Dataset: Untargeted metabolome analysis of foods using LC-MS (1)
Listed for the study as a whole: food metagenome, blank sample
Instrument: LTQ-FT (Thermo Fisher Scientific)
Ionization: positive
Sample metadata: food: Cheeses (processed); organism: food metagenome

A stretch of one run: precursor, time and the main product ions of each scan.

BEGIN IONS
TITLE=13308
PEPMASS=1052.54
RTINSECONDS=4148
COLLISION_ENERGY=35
735.439 100
887.481 48
806.444 35
491.272 24
570.308 13
788.486 8
1010.845 7
852.345 6
1004.127 5
792.457 5
326.322 4
562.479 4
641.267 3
881.143 3
740.727 3
682.764 3
638.369 2
542.690 2
END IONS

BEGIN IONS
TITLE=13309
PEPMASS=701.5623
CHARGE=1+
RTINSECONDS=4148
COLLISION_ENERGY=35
684.521 100
365.271 89
561.658 78
364.301 56
366.318 55
683.388 54
624.350 47
337.240 34
655.763 24
339.291 21
267.226 19
662.799 15
608.667 13
671.555 12
657.239 11
359.242 9
457.364 9
617.204 9
666.382 8
452.484 7
449.496 7
306.248 6
END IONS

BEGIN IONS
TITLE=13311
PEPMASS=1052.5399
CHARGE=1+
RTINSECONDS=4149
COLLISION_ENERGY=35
735.433 100
887.334 64
491.309 32
806.500 14
562.287 12
1026.340 7
859.682 7
1034.652 7
1036.943 6
896.122 6
570.379 5
722.410 4
869.554 4
1035.369 3
1008.539 3
788.579 3
471.104 2
496.362 2
END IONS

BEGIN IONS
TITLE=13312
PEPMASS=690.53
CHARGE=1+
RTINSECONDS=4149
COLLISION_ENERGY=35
549.593 100
672.350 7
351.388 4
444.865 4
680.969 3
653.318 3
445.511 3
578.774 3
414.419 2
END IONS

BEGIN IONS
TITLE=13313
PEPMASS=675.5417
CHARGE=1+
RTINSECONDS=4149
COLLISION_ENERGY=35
658.588 100
659.494 90
661.246 59
507.117 39
644.362 39
489.327 29
594.232 23
570.437 23
640.643 21
536.044 20
626.882 19
557.129 17
575.283 16
630.335 16
502.471 16
401.358 13
584.505 12
531.992 11
427.373 10
650.668 8
540.606 7
465.282 7
END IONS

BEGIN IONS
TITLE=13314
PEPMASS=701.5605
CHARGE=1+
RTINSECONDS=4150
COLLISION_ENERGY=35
365.286 100
366.273 48
561.598 35
470.061 30
684.533 28
674.901 21
364.366 21
300.207 17
528.396 16
686.926 16
571.078 15
435.784 14
362.162 12
603.723 12
622.467 10
685.248 10
549.386 9
338.379 8
518.762 8
580.886 7
503.124 7
493.555 6
END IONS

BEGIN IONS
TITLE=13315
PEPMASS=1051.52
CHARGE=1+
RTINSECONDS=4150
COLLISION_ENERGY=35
1014.969 100
672.505 31
812.020 27
1033.697 23
933.205 15
397.234 13
735.726 11
1011.657 10
532.381 10
889.302 9
886.348 8
830.525 6
742.648 6
1037.298 6
553.469 6
1016.755 3
END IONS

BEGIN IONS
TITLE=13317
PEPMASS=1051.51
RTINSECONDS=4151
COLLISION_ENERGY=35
929.711 100
1023.750 35
936.351 19
911.535 14
797.065 6
END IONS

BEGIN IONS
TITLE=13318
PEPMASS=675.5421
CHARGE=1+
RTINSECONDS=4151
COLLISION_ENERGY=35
643.439 100
658.518 91
641.168 63
653.999 52
584.160 46
570.970 44
447.424 38
623.636 38
448.066 30
657.599 28
587.500 25
337.998 22
527.114 20
262.875 17
511.690 17
660.042 9
341.261 9
END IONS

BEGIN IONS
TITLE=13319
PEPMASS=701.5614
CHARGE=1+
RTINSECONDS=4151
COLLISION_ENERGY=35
684.370 100
561.786 29
685.224 15
365.265 9
337.399 9
END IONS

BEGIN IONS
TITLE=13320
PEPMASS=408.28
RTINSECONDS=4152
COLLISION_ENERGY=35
390.306 100
391.339 95
396.382 37
399.108 35
290.957 19
359.202 17
389.475 17
373.397 17
363.035 15
201.259 14
261.222 12
385.283 12
367.269 12
272.871 12
155.028 11
166.037 8
377.316 7
355.353 7
320.292 7
393.104 6
312.336 6
299.356 6
END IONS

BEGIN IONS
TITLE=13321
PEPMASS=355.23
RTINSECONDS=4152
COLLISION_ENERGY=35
337.243 100
313.888 18
348.894 6
295.314 5
319.239 4
281.035 4
207.047 3
204.999 3
265.267 2
259.214 2
193.204 2
310.685 2
233.166 2
END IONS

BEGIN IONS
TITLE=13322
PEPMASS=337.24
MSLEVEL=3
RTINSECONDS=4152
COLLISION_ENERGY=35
319.298 100
301.233 32
261.340 27
243.306 24
201.325 22
279.131 21
213.148 18
130.976 17
309.501 15
159.228 15
183.128 13
292.950 12
199.131 10
116.197 9
181.092 9
217.086 8
185.117 7
191.277 7
110.761 7
251.466 6
257.152 4
222.942 4
END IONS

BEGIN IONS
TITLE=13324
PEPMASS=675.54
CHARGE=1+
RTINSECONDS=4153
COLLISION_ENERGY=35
657.119 100
643.145 31
482.583 30
614.000 22
658.036 22
647.987 18
610.282 15
543.263 13
666.491 13
567.037 11
376.353 11
377.229 10
671.120 9
639.385 7
305.157 7
408.041 7
446.906 7
391.905 6
611.212 6
629.860 5
432.694 4
413.212 4
END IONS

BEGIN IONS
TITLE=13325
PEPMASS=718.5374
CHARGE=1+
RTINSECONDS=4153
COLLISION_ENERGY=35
578.553 100
577.567 97
682.840 3
696.608 2
END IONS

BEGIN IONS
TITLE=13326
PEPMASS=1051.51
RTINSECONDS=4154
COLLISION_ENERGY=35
940.983 100
1037.444 77
867.268 68
324.716 62
886.817 56
788.696 43
930.760 41
301.935 41
929.843 36
968.177 35
856.310 30
326.318 21
491.397 19
804.679 18
953.723 10
END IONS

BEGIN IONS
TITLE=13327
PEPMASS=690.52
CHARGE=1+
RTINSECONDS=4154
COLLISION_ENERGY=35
549.632 100
334.194 8
654.386 6
515.924 5
558.425 5
211.110 3
668.782 3
646.177 3
648.957 3
404.651 3
475.763 2
518.035 2
661.156 2
END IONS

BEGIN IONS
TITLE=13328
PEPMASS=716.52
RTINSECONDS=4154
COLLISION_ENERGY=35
575.546 100
614.073 10
698.226 7
699.288 7
707.385 4
658.915 4
655.310 3
420.351 3
582.564 3
585.223 3
538.483 3
681.220 3
615.244 2
680.186 2
309.306 2
570.413 2
END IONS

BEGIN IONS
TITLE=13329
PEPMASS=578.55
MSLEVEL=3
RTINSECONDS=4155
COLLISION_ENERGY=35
265.299 100
239.925 75
238.695 66
247.340 56
191.128 40
321.391 38
248.141 34
339.114 32
167.219 28
182.282 25
165.136 22
177.029 21
341.272 20
266.222 17
503.364 16
179.260 14
END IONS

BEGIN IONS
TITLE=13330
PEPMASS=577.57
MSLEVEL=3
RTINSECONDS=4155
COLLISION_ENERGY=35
265.454 100
503.726 31
198.756 12
247.550 8
END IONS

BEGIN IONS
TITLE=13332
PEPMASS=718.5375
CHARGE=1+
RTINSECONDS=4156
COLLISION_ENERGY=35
577.547 100
572.582 2
END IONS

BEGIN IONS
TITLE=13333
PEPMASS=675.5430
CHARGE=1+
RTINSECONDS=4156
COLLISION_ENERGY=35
614.021 100
657.493 96
625.865 42
483.420 33
584.784 27
465.076 26
639.328 25
443.466 22
495.511 22
371.808 21
361.098 21
588.543 19
345.365 18
643.583 18
621.083 17
603.286 15
369.335 12
552.498 11
617.295 9
440.950 9
629.473 9
539.357 8
END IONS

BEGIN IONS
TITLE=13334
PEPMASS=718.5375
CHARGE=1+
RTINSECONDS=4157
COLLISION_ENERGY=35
577.600 100
578.560 80
END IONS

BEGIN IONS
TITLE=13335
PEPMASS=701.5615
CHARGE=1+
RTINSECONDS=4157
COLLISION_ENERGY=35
364.322 100
365.317 43
337.275 21
683.749 14
560.132 10
456.060 8
682.512 6
569.977 5
626.832 5
390.412 4
363.244 4
642.591 4
684.655 4
266.158 4
227.924 3
554.930 3
439.337 2
319.355 2
624.454 2
END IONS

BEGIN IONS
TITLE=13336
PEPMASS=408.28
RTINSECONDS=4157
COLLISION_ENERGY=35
390.444 100
398.910 38
376.924 32
391.465 29
341.317 28
384.993 28
187.185 24
247.119 20
373.346 19
266.317 19
135.174 19
333.958 17
245.257 16
283.296 14
243.186 13
363.208 13
319.136 12
146.888 11
372.708 10
387.395 9
274.101 9
353.338 8
END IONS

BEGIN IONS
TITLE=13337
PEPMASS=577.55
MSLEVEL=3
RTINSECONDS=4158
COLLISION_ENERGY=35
265.162 100
503.499 30
238.969 29
247.227 22
237.413 15
297.133 15
344.320 14
411.591 12
221.142 10
277.524 10
312.560 7
219.525 7
313.339 6
179.288 6
338.175 4
239.631 4
177.011 3
215.861 3
320.840 3
END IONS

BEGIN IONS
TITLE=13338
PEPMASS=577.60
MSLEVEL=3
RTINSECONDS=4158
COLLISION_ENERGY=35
221.022 100
248.186 75
239.239 62
265.187 15
END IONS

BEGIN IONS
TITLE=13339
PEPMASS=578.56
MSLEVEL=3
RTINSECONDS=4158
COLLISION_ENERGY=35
247.284 100
568.379 82
238.323 58
321.478 51
237.550 21
286.847 16
END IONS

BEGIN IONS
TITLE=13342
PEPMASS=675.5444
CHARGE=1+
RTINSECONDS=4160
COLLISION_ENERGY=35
657.298 100
462.103 45
512.427 41
480.033 27
348.688 25
485.249 24
534.764 18
365.324 17
629.313 16
579.489 13
547.201 12
520.783 12
502.588 9
564.231 8
234.031 7
408.951 6
END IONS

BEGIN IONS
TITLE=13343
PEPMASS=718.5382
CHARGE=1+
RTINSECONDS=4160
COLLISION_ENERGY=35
578.556 100
577.584 86
END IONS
